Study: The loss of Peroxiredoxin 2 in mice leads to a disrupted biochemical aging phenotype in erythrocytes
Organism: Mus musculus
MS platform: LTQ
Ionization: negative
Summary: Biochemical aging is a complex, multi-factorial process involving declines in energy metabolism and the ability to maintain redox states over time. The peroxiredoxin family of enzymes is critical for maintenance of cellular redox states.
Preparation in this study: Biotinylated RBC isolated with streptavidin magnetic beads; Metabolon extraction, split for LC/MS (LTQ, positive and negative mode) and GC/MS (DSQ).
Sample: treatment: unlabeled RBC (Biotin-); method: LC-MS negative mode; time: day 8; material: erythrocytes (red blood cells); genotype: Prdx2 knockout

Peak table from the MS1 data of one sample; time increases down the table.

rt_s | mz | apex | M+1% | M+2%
162 | 460.2 | 1.6e3 | - | -
162 | 366.4 | 1.5e3 | - | -
162 | 341.1 | 1.4e3 | - | -
163 | 367.1 | 2.4e3 | - | -
163 | 260.0 | 1.7e3 | - | -
163 | 585.4 | 1.5e3 | - | -
163 | 203.0 | 4.2e3 | - | -
163 | 325.0 | 1.5e3 | - | -
164 | 216.3 | 1.9e3 | - | -
164 | 369.0 | 1.4e3 | - | -
165 | 238.1 | 5.0e3 | - | -
165 | 228.3 | 3.9e3 | - | -
165 | 246.8 | 2.6e3 | - | -
165 | 314.7 | 1.8e3 | - | -
166 | 177.1 | 5.9e3 | - | -
166 | 176.1 | 2.5e3 | - | -
166 | 330.3 | 1.4e3 | - | -
166 | 228.9 | 8.9e3 | - | -
166 | 329.1 | 2.4e3 | - | -
167 | 178.1 | 1.7e4 | - | -
167 | 312.6 | 2.4e3 | - | -
167 | 326.9 | 2.0e3 | - | -
167 | 582.6 | 1.5e3 | - | -
167 | 286.5 | 1.5e3 | - | -
167 | 191.1 | 3.6e3 | - | -
167 | 328.1 | 1.7e3 | - | -
167 | 315.9 | 1.4e3 | - | -
168 | 413.2 | 5.1e3 | 35 | -
168 | 356.8 | 1.7e3 | - | -
168 | 459.6 | 1.5e3 | - | -
169 | 515.3 | 6.5e3 | 44 | -
169 | 334.6 | 2.9e3 | - | -
169 | 435.2 | 1.5e3 | - | -
170 | 244.6 | 2.6e3 | - | -
171 | 250.8 | 3.6e3 | - | -
171 | 330.6 | 2.7e3 | - | -
171 | 286.8 | 2.0e3 | - | -
171 | 221.1 | 1.5e3 | - | -
171 | 462.5 | 1.5e3 | - | -
171 | 264.9 | 1.4e3 | - | -
171 | 267.4 | 1.3e3 | - | -
171 | 296.3 | 1.3e3 | - | -
171 | 250.3 | 2.0e3 | - | -
171 | 373.6 | 1.4e3 | - | -
171 | 363.1 | 1.4e3 | - | -
171 | 439.9 | 1.4e3 | - | -
172 | 314.9 | 1.9e3 | - | -
172 | 333.4 | 1.5e3 | - | -
172 | 443.8 | 1.3e3 | - | -
173 | 223.0 | 8.2e3 | 19 | -
173 | 284.8 | 6.1e3 | - | -
173 | 365.4 | 2.6e3 | - | -
173 | 385.1 | 1.3e3 | - | -
173 | 643.2 | 3.1e3 | 34 | -
174 | 258.4 | 5.3e3 | - | -
174 | 639.9 | 3.3e3 | - | -
174 | 822.9 | 3.1e3 | 48 | -
174 | 496.8 | 1.8e3 | - | -
174 | 860.7 | 1.6e3 | - | -
174 | 259.0 | 1.7e4 | - | -
174 | 419.1 | 1.6e4 | 21 | -
174 | 233.9 | 1.5e4 | 18 | -
174 | 421.2 | 1.0e4 | 25 | 26
174 | 236.0 | 9.1e3 | 20 | 25
174 | 296.0 | 3.7e3 | - | -
174 | 191.1 | 3.6e3 | - | -
174 | 144.2 | 2.9e3 | - | -
174 | 821.0 | 2.5e3 | - | -
174 | 325.2 | 2.2e3 | - | -
174 | 310.6 | 2.1e3 | - | -
174 | 440.3 | 1.8e3 | - | -
174 | 272.2 | 1.4e3 | - | -
174 | 823.2 | 1.4e3 | - | -
174 | 598.1 | 1.3e3 | - | -
175 | 282.0 | 1.1e4 | - | -
175 | 243.2 | 8.5e3 | - | -
175 | 819.1 | 2.9e3 | 68 | -
175 | 142.2 | 2.3e3 | - | -
175 | 339.4 | 1.7e3 | - | -
175 | 864.2 | 1.4e3 | - | -
175 | 178.2 | 9.5e3 | - | -
175 | 316.5 | 3.0e3 | - | -
175 | 495.2 | 2.9e3 | - | -
175 | 193.2 | 2.7e3 | - | -
175 | 641.2 | 2.5e3 | - | -
175 | 278.2 | 2.4e3 | - | -
175 | 286.4 | 2.0e3 | - | -
175 | 293.7 | 1.9e3 | - | -
175 | 372.0 | 1.8e3 | - | -
175 | 266.3 | 1.7e3 | - | -
176 | 413.2 | 4.1e3 | - | -
176 | 411.1 | 1.6e3 | - | -
176 | 140.2 | 1.6e3 | - | -
176 | 559.3 | 8.7e3 | 27 | -
177 | 297.2 | 4.8e3 | - | -
177 | 298.2 | 1.8e3 | - | -
177 | 363.2 | 1.7e3 | - | -
178 | 365.3 | 2.6e3 | - | -
178 | 372.9 | 2.2e3 | - | -
178 | 295.2 | 2.1e3 | - | -
